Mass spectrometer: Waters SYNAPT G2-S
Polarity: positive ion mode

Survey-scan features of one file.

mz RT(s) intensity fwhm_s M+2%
105.070 709 1.4e2 7 -
257.226 709 1.4e2 7 -
392.289 709 1.1e2 7 -
175.111 709 8.8e1 10 -
278.888 710 2.2e2 36 -
132.981 710 1.9e2 15 -
228.944 711 2.7e2 13 -
257.879 711 2.1e2 11 -
213.933 711 1.9e2 28 -
274.881 711 1.8e2 30 -
190.932 711 1.0e2 12 -
189.000 712 3.0e2 61 -
224.927 712 3.0e2 57 -
188.924 712 2.8e2 33 -
194.954 712 2.7e2 20 -
170.924 712 2.5e2 11 -
141.935 712 2.3e2 11 -
314.854 712 2.1e2 26 -
138.964 712 1.9e2 35 -
198.920 712 1.9e2 21 -
154.941 712 1.8e2 22 -
190.995 712 1.7e2 18 -
308.898 712 1.7e2 10 -
185.912 712 1.7e2 26 -
185.115 712 1.7e2 23 -
292.885 712 1.5e2 8 -
212.936 712 1.5e2 34 -
186.967 712 1.5e2 6 -
208.914 712 1.5e2 7 -
154.931 712 1.4e2 22 -
144.959 712 1.2e2 28 -
167.928 712 1.1e2 9 -
118.942 713 2.4e2 22 -
162.937 713 1.9e2 28 -
217.869 713 1.7e2 12 -
180.975 713 1.7e2 48 -
214.914 713 1.6e2 7 -
228.873 713 1.5e2 7 -
164.127 713 1.4e2 11 -
237.012 713 1.4e2 12 -
221.935 713 1.3e2 12 -
190.964 713 1.1e2 12 -
185.005 713 1.1e2 10 -
217.860 713 9.4e1 18 -
235.169 714 3.4e2 10 -
176.986 716 1.9e2 17 -
277.077 716 1.7e2 38 -
118.979 716 1.5e2 25 -
136.990 716 1.5e2 13 -
169.924 716 1.2e2 18 -
237.947 716 1.2e2 8 -
200.978 717 2.4e2 24 -
195.923 717 2.2e2 7 -
282.884 717 2.0e2 28 -
240.887 717 1.8e2 14 -
158.040 717 1.7e2 7 -
248.968 717 1.6e2 9 -
114.948 717 1.6e2 34 -
240.891 717 1.5e2 12 -
259.871 717 1.5e2 15 -
198.958 717 1.4e2 15 -
264.913 717 1.3e2 12 -
191.920 717 1.3e2 12 -
248.864 718 2.7e2 13 -
244.868 718 2.6e2 11 -
156.962 718 2.6e2 15 -
248.899 718 2.4e2 13 -
290.891 718 2.1e2 15 -
104.963 718 1.8e2 13 -
177.956 718 1.5e2 22 -
234.950 719 2.0e2 17 -
174.932 719 1.4e2 23 -
292.864 719 1.1e2 14 -
224.063 720 2.5e2 16 -
266.149 720 2.2e2 9 -
289.289 720 1.5e2 7 -
265.251 720 1.3e2 7 -
391.283 721 2.7e2 4 -
130.032 721 2.5e2 13 -
283.029 721 2.2e2 17 -
276.893 721 1.4e2 15 -
271.242 721 1.3e2 7 -
297.256 721 1.0e2 7 -
183.035 721 1.0e2 6 -
150.112 722 3.1e2 36 -
220.935 722 1.8e2 23 -
144.998 722 1.6e2 27 -
270.885 722 1.2e2 21 -
246.886 722 1.1e2 22 -
320.860 722 9.9e1 14 -
269.918 722 9.1e1 8 -
148.953 722 8.9e1 7 -
208.883 723 2.5e2 68 -
226.893 723 2.2e2 28 -
139.051 723 1.3e2 13 -
152.913 723 1.1e2 7 -
262.891 723 9.6e1 9 -
279.194 724 1.1e2 10 -
180.067 724 9.3e1 7 -
227.022 725 1.8e2 8 -
188.129 725 1.7e2 12 -
286.281 725 1.0e2 17 -
233.073 726 2.0e2 34 -
225.133 726 1.8e2 11 -
160.973 726 1.4e2 30 -
252.144 726 9.4e1 15 -
155.975 728 3.1e2 9 -
302.079 728 3.0e2 24 -
180.889 728 2.2e2 5 -
290.887 728 1.9e2 10 -
275.889 728 1.7e2 13 -
198.909 728 1.5e2 11 -
102.948 728 1.3e2 23 -
159.946 728 1.3e2 23 -
193.907 728 1.3e2 11 -
182.913 728 9.3e1 8 -
192.940 729 2.9e2 48 -
236.877 729 2.9e2 3 -
182.962 729 2.7e2 10 -
162.968 729 2.6e2 49 -
130.966 729 2.3e2 19 -
284.894 729 2.2e2 49 -
117.945 729 2.1e2 31 -
204.945 729 1.7e2 17 -
141.071 729 1.7e2 8 -
172.986 729 1.6e2 15 -
234.884 729 1.5e2 18 -
135.956 729 1.2e2 16 -
250.894 729 1.1e2 8 -
262.877 729 1.1e2 7 -
274.881 730 1.8e2 30 -
154.942 730 1.5e2 22 -
179.910 730 1.5e2 13 -
164.916 730 1.0e2 11 -
161.132 731 3.3e2 5 -
131.085 731 3.2e2 10 -
180.110 731 2.7e2 28 -
213.161 731 2.2e2 6 -
203.085 731 1.7e2 6 -
105.070 731 9.9e1 6 -
175.131 732 1.5e2 27 -
133.101 732 1.4e2 19 -
190.985 732 1.0e2 7 -
201.865 733 2.0e2 63 -
314.855 733 2.0e2 27 -
365.105 733 2.0e2 41 -
269.917 733 1.6e2 17 -
258.897 733 1.5e2 11 -
175.951 733 1.4e2 11 -
122.974 733 1.4e2 13 -
261.131 733 1.1e2 8 -
120.024 733 1.1e2 12 -
172.862 734 3.4e2 48 -
280.871 734 3.1e2 35 -
186.965 734 2.6e2 12 -
231.896 734 2.2e2 8 -
190.944 734 1.6e2 28 -
257.148 734 1.4e2 8 -
200.951 734 1.4e2 12 -
132.977 735 1.4e2 35 -
149.941 735 9.0e1 12 -
191.143 736 3.3e2 10 -
371.101 736 2.7e2 8 -
251.121 736 2.0e2 8 -
205.158 736 1.6e2 7 -
207.032 736 1.5e2 7 -
294.107 736 1.3e2 19 -
176.996 736 1.2e2 18 -
116.964 737 2.0e2 18 -
275.888 737 1.8e2 10 -
128.894 737 9.4e1 9 -
138.964 738 2.3e2 10 -
214.915 738 2.1e2 18 -
194.926 738 1.7e2 16 -
284.874 738 1.4e2 9 -
144.958 738 1.4e2 21 -
136.034 738 1.1e2 7 -
247.864 739 2.4e2 17 -
285.873 739 2.4e2 37 -
192.961 739 2.3e2 8 -
286.892 739 2.2e2 18 -
237.012 739 2.0e2 26 -
130.965 739 1.8e2 13 -
164.127 739 1.7e2 19 -
104.963 739 1.6e2 22 -
191.917 739 1.6e2 31 -
292.887 739 1.4e2 15 -
295.847 739 1.3e2 21 -
234.951 739 1.3e2 22 -
212.964 739 1.2e2 10 -
228.894 740 1.8e2 13 -
293.845 740 1.5e2 7 -
172.952 740 1.5e2 7 -
190.995 740 1.4e2 13 -
177.956 740 1.2e2 5 -
235.870 740 1.2e2 7 -
238.882 740 1.1e2 7 -
181.987 740 1.1e2 7 -
114.956 740 9.8e1 7 -
292.865 740 9.5e1 9 -
284.294 742 1.3e2 11 -
185.894 743 1.9e2 50 -
233.077 743 1.6e2 6 -
276.869 743 1.2e2 6 -
175.131 743 1.2e2 29 -
214.893 743 1.1e2 22 -
139.050 743 9.5e1 8 -
232.884 744 1.5e2 27 -
144.997 744 1.3e2 19 -
177.979 744 1.3e2 6 -
157.046 744 1.3e2 7 -
205.932 744 1.1e2 11 -
231.898 745 3.0e2 9 -
318.793 745 2.7e2 17 -
272.881 745 2.3e2 10 -
262.863 745 1.8e2 14 -
257.147 745 1.5e2 13 -
198.919 745 1.3e2 7 -
119.048 745 9.0e1 9 -
257.878 746 2.1e2 54 -
138.972 746 1.6e2 59 -
159.946 746 1.4e2 13 -
430.243 746 9.9e1 8 -
172.153 747 2.6e2 12 -
257.247 747 2.5e2 8 -
131.084 747 2.4e2 9 -
183.035 747 1.2e2 11 -
293.109 748 2.8e2 16 -
147.079 748 1.4e2 11 -
169.088 748 1.2e2 7 -
188.924 749 2.1e2 31 -
276.873 749 1.2e2 13 -
231.898 751 3.0e2 25 -
139.963 751 2.3e2 69 -
228.873 751 1.6e2 27 -
142.966 751 1.5e2 8 -
146.996 751 1.4e2 9 -
176.985 751 1.3e2 7 -
148.962 751 1.3e2 25 -
295.892 751 1.2e2 33 -
250.858 751 1.2e2 13 -
173.931 751 1.2e2 7 -
273.880 752 1.0e2 25 -
173.985 752 9.0e1 8 -
173.132 753 2.1e2 16 -
235.168 753 2.0e2 11 -
172.171 753 1.6e2 8 -
129.958 754 1.4e2 10 -
182.985 754 1.2e2 22 -
276.899 754 1.1e2 11 -
186.186 754 1.1e2 22 -
175.147 754 9.5e1 6 -
179.990 755 2.1e2 18 -
256.896 755 1.6e2 22 -
275.887 755 1.3e2 19 -
189.945 755 1.3e2 28 -
261.891 755 9.6e1 9 -
198.984 756 2.6e2 22 -
286.891 756 2.5e2 48 -
247.865 756 2.4e2 16 -
284.892 756 2.4e2 35 -
254.889 756 2.2e2 7 -
209.981 756 2.1e2 19 -
229.893 756 2.1e2 44 -
216.099 756 2.0e2 18 -
298.883 756 1.8e2 17 -
133.975 756 1.7e2 25 -
290.890 756 1.6e2 31 -
228.178 756 1.5e2 18 -
233.099 756 1.1e2 8 -
193.908 756 1.0e2 6 -
194.941 756 9.9e1 8 -
185.115 757 1.8e2 36 -
318.051 757 1.4e2 33 -
117.946 757 1.3e2 10 -
210.951 757 1.2e2 13 -
125.964 757 1.2e2 13 -
156.890 757 9.9e1 7 -
216.941 757 9.9e1 7 -
238.896 757 9.4e1 12 -
153.958 757 9.4e1 15 -
170.987 760 3.0e2 62 -
147.969 760 2.0e2 12 -
300.873 760 1.5e2 17 -
157.974 760 1.5e2 18 -
197.891 760 1.1e2 8 -
154.992 760 1.1e2 6 -
115.979 760 1.0e2 7 -
192.981 760 9.5e1 11 -
222.111 761 2.5e2 15 -
259.893 761 2.4e2 19 -
200.973 761 2.4e2 45 -
196.133 761 2.0e2 33 -
282.886 761 1.8e2 9 -
149.985 761 1.5e2 7 -
209.167 761 1.4e2 10 -
199.997 761 1.2e2 12 -
121.966 761 1.2e2 23 -
160.970 761 1.1e2 7 -
228.891 761 9.8e1 7 -
100.076 761 8.9e1 11 -
184.957 761 8.9e1 6 -
280.872 762 2.3e2 8 -
247.902 762 2.3e2 6 -
292.887 762 1.7e2 21 -
184.931 762 1.6e2 12 -
217.862 762 1.5e2 9 -
334.834 762 1.4e2 8 -
132.102 762 1.0e2 14 -
379.015 762 9.6e1 11 -
208.133 762 8.8e1 9 -
304.904 763 1.0e2 10 -
355.069 764 3.3e2 29 -
220.179 764 3.0e2 8 -
282.053 764 3.0e2 6 -
213.161 764 2.1e2 8 -
283.049 764 2.1e2 13 -
266.149 764 1.1e2 7 -
153.067 764 9.4e1 7 -
147.969 765 2.0e2 12 -
163.111 765 1.8e2 7 -
103.956 765 1.5e2 11 -
133.098 765 1.5e2 12 -
175.072 765 1.3e2 12 -
329.864 765 9.8e1 13 -
213.888 766 3.0e2 60 -
157.083 766 1.7e2 12 -
262.861 766 1.6e2 16 -
232.887 766 1.2e2 6 -
308.899 766 1.2e2 14 -
195.932 766 1.2e2 10 -
263.874 767 3.0e2 17 -
258.887 767 2.0e2 31 -
159.947 767 1.2e2 13 -
294.106 767 1.1e2 9 -
108.959 768 2.2e2 34 -
237.221 768 1.4e2 7 -
175.971 768 1.3e2 11 -
135.970 768 1.2e2 7 -
193.108 769 3.3e2 19 -
161.132 769 3.0e2 36 -
293.110 769 2.3e2 18 -
145.100 769 1.6e2 8 -
220.112 769 1.6e2 18 -
203.142 769 1.2e2 7 -
115.964 770 2.7e2 17 -
270.886 770 1.9e2 40 -
125.107 770 1.3e2 30 -
154.991 770 1.1e2 5 -
297.846 770 1.1e2 8 -
241.883 772 3.3e2 11 -
192.961 772 2.1e2 23 -
314.854 772 1.8e2 14 -
157.974 772 1.6e2 24 -
233.098 772 1.5e2 29 -
114.091 772 1.4e2 21 -
240.889 772 1.4e2 9 -
229.860 772 1.2e2 18 -
174.953 772 1.1e2 9 -
209.165 772 1.1e2 12 -
261.130 773 2.6e2 25 -
190.944 773 2.1e2 40 -
170.962 773 2.0e2 15 -
298.881 773 1.9e2 13 -
152.979 773 1.8e2 7 -
276.910 773 1.6e2 12 -
269.918 773 1.6e2 29 -
195.121 773 1.6e2 33 -
220.868 773 1.2e2 7 -
143.960 773 1.1e2 11 -
186.899 773 1.1e2 7 -
215.977 774 1.8e2 32 -
112.956 774 1.1e2 18 -
300.897 774 1.0e2 8 -
192.912 774 9.5e1 13 -
186.184 776 1.5e2 7 -
257.247 776 1.2e2 22 -
244.867 777 3.3e2 27 -
145.989 777 3.0e2 5 -
129.979 777 3.0e2 21 -
142.962 777 2.6e2 39 -
158.040 777 1.8e2 21 -
194.953 777 1.7e2 27 -
140.952 777 1.6e2 16 -
199.996 777 1.5e2 13 -
232.944 777 1.4e2 22 -
285.894 777 1.4e2 19 -
102.013 777 1.3e2 17 -
217.940 777 1.2e2 18 -
174.934 777 1.2e2 9 -
127.979 778 3.4e2 12 -
290.074 778 2.6e2 17 -
100.957 778 2.4e2 34 -
247.943 778 2.4e2 32 -
237.946 778 2.0e2 51 -
158.003 778 1.9e2 55 -
295.848 778 1.8e2 13 -
192.138 778 1.7e2 24 -
192.934 778 1.7e2 7 -
133.927 778 1.4e2 33 -
